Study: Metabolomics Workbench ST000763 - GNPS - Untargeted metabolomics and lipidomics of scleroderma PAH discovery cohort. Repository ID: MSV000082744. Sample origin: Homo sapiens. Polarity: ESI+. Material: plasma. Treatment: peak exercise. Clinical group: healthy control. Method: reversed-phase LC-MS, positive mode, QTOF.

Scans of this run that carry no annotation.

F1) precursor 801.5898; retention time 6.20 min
m/e:
184.074 185.075 219.174 362.286 502.316 526.327 758.566 782.571 784.529 785.025
Abundance:
4733 305 10000 214 252 579 515 2644 288 524

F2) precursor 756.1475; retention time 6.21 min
m/e:
125.000 184.072 185.072 754.172
Abundance:
213 10000 273 210

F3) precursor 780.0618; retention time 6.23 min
m/e:
146.982 184.074 185.077 575.505 597.486 721.478 758.570 759.573 760.576
Abundance:
711 5672 710 1739 7360 10000 7191 8410 4788

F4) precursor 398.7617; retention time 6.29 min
m/e:
86.097 163.017 295.192 319.195 398.766
Abundance:
380 380 882 10000 2686

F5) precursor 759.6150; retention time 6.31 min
m/e:
86.098 125.001 184.073 185.076 496.340 497.345 757.149
Abundance:
338 841 10000 4426 259 329 1141

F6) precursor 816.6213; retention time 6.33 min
m/e:
184.073 758.569
Abundance:
2006 10000

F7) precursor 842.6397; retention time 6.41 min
m/e:
184.073 784.583 842.633
Abundance:
1208 10000 2119

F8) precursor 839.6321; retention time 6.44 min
m/e:
184.073 654.557 656.503 766.570 780.499 783.570 784.582 806.538 807.574 839.628
Abundance:
1187 747 114 261 573 1504 213 117 124 10000

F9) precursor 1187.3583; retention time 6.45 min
m/e:
184.074 747.494 772.584 784.582 785.583 806.567 807.571 808.576 830.577 1187.351
Abundance:
999 750 2360 9658 900 8892 1080 735 506 10000

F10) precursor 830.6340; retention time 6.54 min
m/e:
184.073 647.501 743.578 771.489 772.585 830.632
Abundance:
1610 365 605 494 10000 2340

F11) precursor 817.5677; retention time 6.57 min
m/e:
184.073 185.076 551.337 632.566 734.569 757.556 758.518 758.561 759.572
Abundance:
10000 1277 325 1034 2615 427 331 844 7949

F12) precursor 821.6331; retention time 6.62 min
m/e:
184.074 185.077 186.076 734.564 760.581 761.584 762.595 763.596 782.565 783.569
Abundance:
10000 2215 865 3335 1581 1760 2385 8344 1720 1565
